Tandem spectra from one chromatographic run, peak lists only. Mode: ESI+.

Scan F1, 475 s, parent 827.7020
ProductMz|Relative intensity
639.4884|100
529.3430|55
453.3491|49
615.3951|47
495.3665|41
637.4658|38
640.5065|31
184.0700|30
531.4408|29
657.5255|26
641.4966|25
404.2094|21
545.3773|21
811.5771|20
531.3860|19
737.5598|19
183.1701|18
350.3037|18

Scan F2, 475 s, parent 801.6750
ProductMz|Relative intensity
184.0772|100
613.4658|82
86.0932|71
613.5446|71
277.1216|65
545.3404|64
758.5898|54
628.4523|46
379.3022|40
133.1006|39
341.2023|37
632.5173|36
245.1494|36
367.1338|35
135.1153|34
257.2562|34
339.2864|34
660.4724|34

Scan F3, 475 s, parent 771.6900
ProductMz|Relative intensity
383.2846|100
339.2930|84
401.2874|76
599.5069|53
383.2720|49
493.3819|48
489.3158|44
247.2322|36
600.5173|33
111.1204|32
119.0845|31
275.2014|23
81.0673|22
341.2704|22
313.2771|21
387.3709|19
243.1980|17
127.0352|17

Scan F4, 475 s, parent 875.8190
ProductMz|Relative intensity
594.4617|100
283.2575|96
593.4381|95
191.1382|90
349.2269|79
857.6994|76
591.4305|52
179.1761|40
579.4459|33
459.2125|32
227.1311|31
439.3473|28
661.4794|28
209.1185|26
130.0769|24
631.4885|24
786.4653|24
274.2314|23

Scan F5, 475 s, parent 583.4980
ProductMz|Relative intensity
306.2779|100
471.3065|50
303.2271|37
324.2968|31
527.3660|12
307.2727|11
528.3669|11
371.2184|8
304.2282|7
502.4343|6
561.8528|5
335.2532|5
568.4915|5
326.3059|5
308.2990|4
472.3002|4
568.5168|3
415.2504|3

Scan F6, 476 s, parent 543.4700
ProductMz|Relative intensity
102.1291|100
103.1313|11
374.2056|6
543.4756|5
430.2504|5
121.1026|5
431.2642|5
415.3674|4
501.3980|4
237.0816|3
149.0975|3
373.1887|3
193.0613|2
387.3614|2
303.2668|2

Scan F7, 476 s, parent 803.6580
ProductMz|Relative intensity
523.3234|100
521.3073|25
509.3889|18
801.5682|17
788.6444|16
294.2118|13
548.4243|13
800.0067|13
788.5732|13
268.1807|12
107.0934|11
522.3014|9
523.3693|9
592.5084|8
524.3121|7
277.1815|7
277.2035|7
786.5620|7

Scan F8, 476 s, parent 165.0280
ProductMz|Relative intensity
137.0954|100
122.0769|14
134.0954|9
138.1057|7
121.0732|6
92.0654|5
127.0565|5
128.0565|4
138.0913|4
124.9530|4
107.0533|4

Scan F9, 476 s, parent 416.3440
ProductMz|Relative intensity
151.0737|100
191.1036|74
81.0675|49
400.3272|28
150.0654|25
107.0854|22
353.3254|20
122.0795|17
383.3302|17
149.0617|16
183.1203|16
340.1452|15
152.0782|13
107.0417|13
219.1140|13
192.1118|13
361.1873|12
152.0692|12

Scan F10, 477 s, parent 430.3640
ProductMz|Relative intensity
165.0920|100
205.1226|20
163.1117|17
166.0970|14
164.0837|9
191.1066|8
137.0982|7
177.0916|7
219.1386|7
149.0974|5
136.0884|5
201.1264|5
401.3438|5
206.1278|4
164.1185|4
175.1140|3
411.3583|3
187.1138|3

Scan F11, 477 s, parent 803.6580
ProductMz|Relative intensity
523.3248|100
521.3089|50
524.3279|27
160.1175|12
522.3131|12
628.4800|9
468.1854|7
491.3205|7
452.3777|7
305.2304|6
489.3508|6
343.2655|6
525.4902|6
473.3647|6
539.3778|6
630.4720|6
522.2783|6

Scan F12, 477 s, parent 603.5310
ProductMz|Relative intensity
321.2445|100
121.0637|35
135.1141|31
528.4963|30
150.0760|25
155.0770|24
219.2133|23
296.7756|22
297.2771|21
235.2454|20
205.1191|19
392.3777|19
153.0901|19
548.4157|19
558.4482|17
116.0577|16
320.2141|16
255.1882|16

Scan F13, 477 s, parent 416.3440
ProductMz|Relative intensity
191.1135|100
251.0424|95
191.1013|84
150.0670|82
197.1332|67
177.1278|54
321.1291|52
375.1363|45
401.3077|41
240.0424|36
124.0853|33
377.9811|30
192.1230|30
192.1114|29
132.1051|26
361.1583|26
337.1439|24
398.3435|24

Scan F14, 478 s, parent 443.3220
ProductMz|Relative intensity
429.3783|100
165.0972|57
425.3845|36
227.1423|30
175.1126|30
371.3377|29
151.0747|28
107.0874|25
163.0348|23
135.0817|21
229.1944|20
359.1773|17
166.0920|17
401.2180|16
353.3206|16
307.3029|15
417.3769|15
372.3434|14

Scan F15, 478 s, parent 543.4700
ProductMz|Relative intensity
102.1283|100
266.0705|16
417.3651|14
425.3306|11
261.2234|9
103.1276|9
431.2910|9
501.3962|9
229.1622|8
275.2393|8
265.0724|8
430.2664|8
165.1194|7
234.2314|7
487.3284|7
121.1070|6
502.3889|6
525.4973|5

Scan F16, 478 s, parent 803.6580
ProductMz|Relative intensity
521.3163|100
523.3239|74
524.3264|35
801.5854|21
522.3173|15
337.2769|10
309.0970|8

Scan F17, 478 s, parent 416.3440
ProductMz|Relative intensity
157.0755|100
151.0780|89
131.0468|60
150.0690|51
152.0868|44
327.9697|35
203.1404|34
401.3358|31
193.0471|26
251.0496|24
247.0322|23
250.0708|22
215.1402|20
360.3541|19
331.1604|18
337.1836|17
141.0566|17

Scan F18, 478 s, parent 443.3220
ProductMz|Relative intensity
145.0655|100
139.0736|79
299.2517|67
429.3572|63
179.1147|61
145.0961|58
181.0834|49
149.0970|46
219.2160|46
165.0883|41
425.3465|39
138.9840|33
256.1966|32
425.3795|32
129.0730|31
384.3756|30
215.1446|29
125.0956|25

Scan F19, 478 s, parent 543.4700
ProductMz|Relative intensity
102.1280|100
501.4308|14
503.3883|13
525.4565|12
103.1289|12
443.8007|7
508.4485|6
91.0586|4
528.4850|4
499.1799|4
502.4195|4
132.0909|4
149.1297|4
439.2836|4
81.0688|3
111.1228|3
249.1125|3
529.3919|3

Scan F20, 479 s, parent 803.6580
ProductMz|Relative intensity
523.3129|100
523.3354|93
521.3057|89
522.3255|47
507.3784|36
508.3780|22
521.3280|20
349.2653|18
423.2260|17
524.3493|16
617.5129|15
387.3156|15
524.3082|14
522.3039|13

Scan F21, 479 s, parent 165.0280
ProductMz|Relative intensity
137.0945|100
67.0557|87
138.1012|82
95.0873|35
125.0895|35
109.1127|25
137.1021|24

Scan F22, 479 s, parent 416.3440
ProductMz|Relative intensity
273.2139|100
359.2226|100
153.0899|82
305.0924|76
379.1002|59
203.1093|56
205.1216|53
370.2314|47
109.0964|44
143.0923|44
215.1322|44
335.1715|41
327.9681|38

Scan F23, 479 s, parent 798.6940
ProductMz|Relative intensity
339.2885|100
337.2768|64
602.5203|59
184.0717|57
601.5214|40
340.2888|28
338.2721|25
184.0810|23
655.5043|15
185.0825|10
339.2647|10
759.4852|8
245.2180|8
124.9969|8
341.2950|8
603.5278|8
407.3473|7
163.0459|7

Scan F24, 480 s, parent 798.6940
ProductMz|Relative intensity
339.2887|100
601.5204|97
337.2722|75
184.0746|37
340.2944|27
602.5260|26
125.0001|22
338.2662|10
619.5198|8
266.2621|8
783.5923|8
245.2292|7
185.0719|7
337.2359|6
506.3592|6
96.0873|6
179.1740|5
353.2962|5

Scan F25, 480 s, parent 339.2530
ProductMz|Relative intensity
301.0702|100
217.8867|31
237.0772|24
302.0762|23
266.2569|18
139.1094|14
265.2543|13
255.1976|12
187.0100|12
81.0682|12
107.0868|11
109.1056|10
69.0708|10
239.2405|7
69.0786|7
233.1165|6
195.0653|6
79.0578|5

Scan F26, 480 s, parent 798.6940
ProductMz|Relative intensity
339.2882|100
337.2745|71
601.5227|58
602.5280|40
184.0636|29
184.0766|22
340.2908|18
338.2833|15
180.0481|12
603.5217|12
185.0779|10
86.0920|9
780.5692|9
263.2380|6
279.2228|6
71.0841|6
619.5295|5
163.1473|5

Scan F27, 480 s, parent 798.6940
ProductMz|Relative intensity
339.2884|100
601.5223|75
337.2730|61
184.0741|52
602.5182|28
338.2731|18
505.3840|13
487.7761|12
603.5229|10
246.2185|10
521.3937|7
619.5492|7
505.3565|6
86.0926|6
265.2516|6
676.8845|5
361.2021|5
489.3582|4

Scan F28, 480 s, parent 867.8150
ProductMz|Relative intensity
109.1029|100
611.4684|89
467.3603|69
555.4402|56
97.1034|53
498.4453|48
849.7044|47
219.1392|43
121.0246|43
509.4462|40
629.4697|40
556.4532|39
514.3463|39
299.2517|35
517.3143|35
479.3495|35
185.1379|33
650.3523|33

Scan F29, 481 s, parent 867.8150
ProductMz|Relative intensity
612.4742|100
313.2716|58
796.5610|48
849.7380|45
753.6047|37
767.6180|37
537.4327|33
229.1663|33
631.4863|32
613.4825|29
199.1614|28
439.3513|28
544.3428|28
286.1832|25
353.1626|25
611.4692|24
865.4177|23
494.4358|22

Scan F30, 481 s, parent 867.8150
ProductMz|Relative intensity
227.1302|100
753.5904|70
629.4747|69
539.4423|68
275.2189|60
299.2289|60
259.2086|51
383.3360|47
630.4958|47
199.1459|46
235.1603|46
577.4749|43
668.5101|43
850.6989|42
297.2225|41
424.3204|41
385.3434|40
483.3298|39

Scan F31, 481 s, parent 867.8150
ProductMz|Relative intensity
612.4739|100
851.6697|64
351.2573|59
537.4341|46
850.6970|41
383.3224|40
611.4769|39
243.1715|39
369.3040|35
611.4102|33
577.5110|31
481.3654|30
465.3582|29
535.4146|29
259.2042|28
590.4881|28
373.3066|28
555.4443|26

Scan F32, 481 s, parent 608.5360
ProductMz|Relative intensity
265.0557|100
509.4465|82
145.0993|77
519.4134|59
267.0010|57
313.2755|55
453.3437|53
481.4938|43
189.1089|39
337.2607|37
591.5042|37
279.2349|36
146.1039|34
190.9297|33
245.2255|33
255.1945|33
267.0168|32
310.1084|31

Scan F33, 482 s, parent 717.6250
ProductMz|Relative intensity
703.5693|100
619.4543|72
435.2248|65
155.1081|63
555.3972|56
715.5955|49
172.0900|42
307.1995|42
619.4857|42
187.1106|42
393.2177|40
405.3064|40
501.3424|40
531.2820|40
645.5577|40
229.2011|37
509.2137|37
701.5445|37

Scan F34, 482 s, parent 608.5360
ProductMz|Relative intensity
325.3112|100
314.2697|93
261.2278|83
271.1620|82
337.2635|62
301.2126|55
313.2695|53
421.3195|53
317.2437|51
385.3551|48
342.0131|47
111.1200|42
147.0605|42
484.3981|42
347.2772|40
567.4233|40
478.2835|38
330.2664|36

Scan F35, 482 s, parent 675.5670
ProductMz|Relative intensity
433.2907|100
347.2950|85
633.4454|79
657.5056|71
420.2834|65
657.5428|59
295.1512|52
534.3884|44
395.2601|41
267.1186|37
337.1589|37
461.3210|33
521.3877|33
573.4037|32
460.9527|31
503.3729|30
533.3730|30
367.3174|29

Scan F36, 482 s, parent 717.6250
ProductMz|Relative intensity
251.1578|100
461.2476|85
467.3219|74
269.1970|72
447.2271|64
701.5694|56
452.3882|51
597.6182|51
618.4966|51
409.3025|49
93.0672|44
270.0462|44
453.3127|38
219.2093|36
376.1922|33
201.1702|32

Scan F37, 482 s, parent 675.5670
ProductMz|Relative intensity
657.5143|100
533.3823|55
504.3797|30
447.3228|28
615.4990|26
321.1775|22
490.3563|20
503.3721|17
391.3003|16
420.2705|15
534.3831|14
419.2913|14
155.0339|14
420.2916|13
375.3263|11
433.2949|11
522.3906|11
675.5671|11

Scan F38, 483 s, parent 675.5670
ProductMz|Relative intensity
421.2883|100
658.5051|98
516.3879|90
657.5187|84
521.3783|78
534.3995|72
426.0812|70
559.5794|67
393.3526|64
433.2778|64
134.0892|60
660.5975|60
279.2297|59
420.2957|57
533.3771|54
393.2544|50
277.2077|48
215.1776|42

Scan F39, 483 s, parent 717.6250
ProductMz|Relative intensity
451.2012|100
606.3015|92
529.3751|87
699.3153|76
447.2642|71
251.1006|68
268.1137|61
184.0742|58
618.4939|58
637.4344|58
363.3178|55
407.2783|55
408.3051|53
555.2393|53
587.4064|50
699.6048|50
717.6281|48
238.1687|47

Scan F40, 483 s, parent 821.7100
ProductMz|Relative intensity
471.7681|100
227.1343|61
663.4743|53
507.3722|52
505.3681|44
787.6039|43
489.3586|38
483.3524|36
599.4812|34
135.1103|33
198.1860|30
593.4553|29
270.2682|24
433.3592|23
150.1566|23
821.7070|22
788.7491|21
616.5004|20

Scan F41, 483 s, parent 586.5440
ProductMz|Relative intensity
308.2947|100
277.2143|16
309.3050|15
309.2892|15
259.1997|14
326.3017|12
530.3779|9
331.2211|8
231.2136|8
545.4216|7
313.2711|7
231.0302|7
306.2756|7
261.2170|6
281.1137|6
243.2011|6
79.0555|6
175.1476|6

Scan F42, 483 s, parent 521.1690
ProductMz|Relative intensity
521.1649|100
397.1318|25
399.1266|25
440.1628|13
438.1552|12
398.1240|10
398.1448|6
439.1746|5
218.0580|5
313.0372|5
316.1744|4
246.0947|4
302.9918|3
125.1006|3
341.0439|3
357.0850|3
107.0867|3
417.1418|3

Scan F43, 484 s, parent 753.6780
ProductMz|Relative intensity
471.3448|100
574.5649|83
264.2730|79
397.3060|75
397.4232|53
729.4644|48
311.3016|38
262.2607|36
472.3603|36
398.3079|33
681.5226|31
95.0846|28
736.5934|28
575.4987|27
297.2614|26
177.1598|25
439.3451|24
177.1252|24

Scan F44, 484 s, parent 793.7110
ProductMz|Relative intensity
363.2546|100
437.3421|59
184.0787|48
339.2682|31
776.4983|31
511.3794|29
511.3353|29
512.3732|27
513.3896|27
761.5253|27
621.4398|24
124.9955|23
293.2161|23
574.5703|23
537.3312|22
427.3547|22
597.4964|22
761.8309|22

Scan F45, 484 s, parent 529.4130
ProductMz|Relative intensity
529.4083|100
439.3484|10
102.1308|4
487.1863|4
95.0802|4
488.2365|4
456.3532|4
269.1398|4
119.0878|3
259.1221|3
474.3161|3
494.3694|3
343.2574|3
447.7955|3
121.1048|2
269.1848|2
445.8010|2
484.2042|2

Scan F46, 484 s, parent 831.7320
ProductMz|Relative intensity
659.5145|100
543.3881|66
798.5244|64
550.4011|57
323.2579|55
453.3818|53
393.1288|51
733.5140|51
89.0632|49
133.0980|45
521.3596|45
259.2138|43
608.4833|43
534.9755|42
786.6102|42
353.2698|40
703.4891|40
552.4163|36

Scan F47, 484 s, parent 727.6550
ProductMz|Relative intensity
471.3506|100
531.2484|77
397.3256|68
472.3572|62
711.5757|52
243.0009|51
589.4836|51
331.2471|46
131.0890|45
469.1848|38
654.5538|37
173.1430|32
254.2037|32
169.0974|29
452.3799|28
296.2341|27
291.2147|26
313.3018|26

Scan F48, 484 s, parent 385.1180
ProductMz|Relative intensity
227.0473|100
344.1081|100
109.1047|87
258.0950|87
257.0923|71
82.0695|65
327.2357|54

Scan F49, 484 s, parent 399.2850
ProductMz|Relative intensity
119.0798|100
303.2285|47
383.2844|32
209.1316|31
355.1365|29
89.0613|22
382.3571|20
165.1012|19
358.3173|18
193.0467|15
289.1049|15
289.1405|15
370.1587|15
316.7970|15
359.1782|14

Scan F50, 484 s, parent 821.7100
ProductMz|Relative intensity
505.3589|100
93.0694|61
662.4543|60
521.3434|55
618.5082|50
245.1369|45
293.2080|45
565.3853|44
335.2610|43
337.2769|37
617.5129|34
460.9634|31
509.3826|31
564.3940|31
631.4884|30
661.4600|30
481.1724|29
541.3362|29

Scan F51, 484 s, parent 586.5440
ProductMz|Relative intensity
308.2970|100
326.3015|55
277.2206|43
309.2951|31
327.3074|25
123.1119|15
144.1049|15
307.2856|15
95.0849|13
261.2156|13
137.0904|11
283.2776|11
322.2753|11
326.1498|10
362.2499|9
262.2289|8
245.0999|7
403.3076|7

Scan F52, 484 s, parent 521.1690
ProductMz|Relative intensity
397.1278|100
440.1441|53
398.1272|48
400.1323|44
399.1273|36
216.0519|29
377.2201|29
439.1747|28
399.1483|25
495.1764|22
438.1577|22
368.0840|20
483.4014|16
396.1180|16
458.1650|14
300.9998|13
299.0219|13
311.0261|12

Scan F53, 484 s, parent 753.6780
ProductMz|Relative intensity
471.3445|100
263.2573|72
599.4943|62
264.2712|45
379.2947|28
121.0923|25
578.5077|24
317.2408|24
415.2393|22
339.2950|21
435.3365|21
479.3661|20
726.6139|19
119.0841|18
163.1345|18
737.6019|18
325.1026|17
489.3556|16

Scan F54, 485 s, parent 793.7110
ProductMz|Relative intensity
511.3799|100
184.0727|65
633.4775|60
438.3404|55
513.3911|54
262.1393|46
319.2172|36
440.2931|31
493.3772|27
233.2315|24
353.2493|24
597.4861|24
95.0763|23
261.2132|22
299.1931|22
86.0878|21
351.2601|20
542.4827|20

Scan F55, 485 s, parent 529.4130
ProductMz|Relative intensity
131.0906|100
285.0956|89
187.1114|66
455.3430|48
437.3471|37
227.0937|34
456.3897|26
448.3696|25
488.3850|25
487.2311|23
455.4082|22
247.2495|21
449.8086|19
386.2109|19
357.8069|18
439.2683|18
457.3986|18
393.1647|17

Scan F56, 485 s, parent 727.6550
ProductMz|Relative intensity
195.1290|100
471.3423|96
447.2907|70
397.3056|55
685.4413|45
709.5862|43
439.1653|34
472.3657|33
709.5220|33
379.3134|31
653.5606|31
484.3739|28
379.2977|28
617.3681|27
416.3118|26
253.1882|25
671.3196|25
195.1141|24

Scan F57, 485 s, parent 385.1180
ProductMz|Relative intensity
225.0819|100
347.1741|79
343.3534|79
223.1442|79
69.0711|74
71.0865|74
133.0854|74
257.1019|74
261.1285|74
284.1960|74
371.3367|68

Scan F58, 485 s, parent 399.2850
ProductMz|Relative intensity
382.2542|100
360.0019|78
163.1562|68
83.0471|65
383.3692|62
149.0977|59
275.8076|49
273.7965|41
383.3071|41
107.0884|40
95.0561|38
275.2697|35

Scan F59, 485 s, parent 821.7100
ProductMz|Relative intensity
791.5955|100
529.3510|65
505.3556|64
507.3681|57
634.5064|47
491.3897|36
203.1769|36
655.4973|34
788.6019|32
505.3390|29
803.6083|28
261.2206|27
639.4976|27
798.5079|26
566.3627|25
632.4992|25
632.4642|24
819.6043|24

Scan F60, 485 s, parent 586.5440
ProductMz|Relative intensity
308.2953|100
309.2936|34
326.2959|28
306.2733|25
474.3051|16
569.5042|15
322.2723|13
277.2144|12
586.5354|12
135.1192|10
304.2627|9
308.2730|9
327.3056|7
475.3059|7
296.2262|6
310.3012|6
545.2377|6
309.9057|6

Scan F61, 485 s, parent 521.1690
ProductMz|Relative intensity
397.1352|100
309.2798|54
399.1276|51
440.1468|41
398.1421|29
438.1618|29
218.0601|27
397.0928|26
344.8744|25
393.8805|23
401.1318|21
325.0303|18
466.3741|18
425.8117|16
305.1193|14
354.2230|13
311.1660|13
184.0753|12

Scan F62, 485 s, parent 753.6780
ProductMz|Relative intensity
574.5475|100
471.3485|60
435.3377|36
265.2641|34
399.3182|34
475.2485|32
297.0669|30
453.3433|27
489.3670|24
261.1896|23
307.1879|23
265.0734|22
473.3708|21
163.0432|20
365.3009|18
465.3571|18
472.3509|18
415.2811|18

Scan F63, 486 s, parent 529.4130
ProductMz|Relative intensity
529.4066|100
327.2700|20
143.0881|9
456.3607|9
473.3682|7
473.3412|5
457.1750|5
263.2415|5
270.1836|5
243.2151|5
285.0858|4
223.2049|4
314.1860|4
359.7995|4
416.3656|4
321.2603|3
124.1199|3
515.4514|3

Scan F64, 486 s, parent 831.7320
ProductMz|Relative intensity
490.8440|100
569.4207|87
311.2944|72
829.5926|62
86.0944|57
165.0937|50
409.2871|47
685.1701|47
311.2151|40
567.4293|38
329.1310|37
193.0505|37
515.3286|35
741.5646|35
275.1011|33
534.4077|33
691.5153|33
281.0662|32

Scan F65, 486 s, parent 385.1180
ProductMz|Relative intensity
257.0988|100
118.0839|69
315.2947|46
179.1497|40
213.0538|38
167.1091|38
257.1092|36
87.0414|34
215.0935|32
254.8683|32
328.9622|30
177.0869|29
258.1058|28
216.8643|27

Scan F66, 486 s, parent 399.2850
ProductMz|Relative intensity
221.0883|100
189.1187|27
359.2825|26
381.2726|26
383.2834|25
135.0811|22
85.0663|21
85.1029|20
334.1293|19
360.2699|17
285.1101|14
258.1049|14

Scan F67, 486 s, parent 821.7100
ProductMz|Relative intensity
565.3661|100
633.4929|96
600.4971|59
525.3901|56
185.0141|47
593.5063|40
763.5021|40
475.3087|39
285.2105|38
353.2105|37
505.3346|34
559.1623|34
632.4916|33
339.2500|32
789.5772|32
639.4965|31
417.3279|29
69.0737|25

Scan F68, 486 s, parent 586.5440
ProductMz|Relative intensity
308.2920|100
326.3039|30
474.4366|17
306.2871|17
530.3622|17
309.2961|15
474.3228|13
531.3862|11
304.2750|8
307.2596|8
320.2426|6
324.2835|6
309.0988|6
571.4225|6
259.2138|6
307.2883|6
326.3330|5
447.2132|5

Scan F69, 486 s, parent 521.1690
ProductMz|Relative intensity
521.1615|100
397.1306|23
398.1416|12
399.1281|10
439.1703|9
440.1652|8
438.1609|8
183.1381|6
197.0578|6
151.0049|5
369.0857|5
353.0717|4
400.1168|3
232.0760|3
109.1030|3
313.0506|3
251.2984|3
397.1647|3

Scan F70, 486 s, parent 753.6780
ProductMz|Relative intensity
471.3492|100
655.4942|75
576.5649|70
262.2528|64
574.8249|61
379.2944|47
184.0710|36
234.1761|34
390.3416|30
397.3152|30
536.0312|28
264.2657|24
339.2940|24
574.5632|24
309.2466|23
562.5605|22
585.4459|22
145.0287|21

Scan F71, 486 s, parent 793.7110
ProductMz|Relative intensity
262.2372|100
184.0711|83
435.2562|56
340.2993|48
259.2044|33
237.1114|28
511.3744|26
197.0839|24
458.3248|23
437.3574|20
615.4954|20
171.1153|19
637.4676|18
478.3810|18
438.3616|16
556.3758|16
185.1364|15
245.2136|15

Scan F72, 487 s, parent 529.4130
ProductMz|Relative intensity
529.4191|100
102.1300|47
157.1064|40
386.3884|30
372.8124|26
134.0992|25
473.3627|23
483.1815|22
474.3134|21
207.0682|19
427.3979|19
217.9616|17
417.2213|17
91.0509|17
489.3326|16
375.3503|14
413.0833|14
107.0894|13

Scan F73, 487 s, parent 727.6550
ProductMz|Relative intensity
471.3456|100
289.2714|32
379.2921|32
313.2592|26
339.2948|23
449.3684|22
349.2485|20
687.4471|20
602.4794|20
629.5074|19
211.1423|19
268.2261|17
398.3127|17
209.1218|16
340.2351|16
635.5385|16
130.1597|15
645.5470|15

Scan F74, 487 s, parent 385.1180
ProductMz|Relative intensity
89.0595|100
343.1356|82
371.2282|61
367.2251|47
229.1416|45
69.0696|41
197.1396|39
341.0894|39
257.1065|31
137.1407|29
323.2239|29
302.0914|27
372.0969|25

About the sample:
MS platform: Xevo TQ MS
Sample: run type: blank
Title: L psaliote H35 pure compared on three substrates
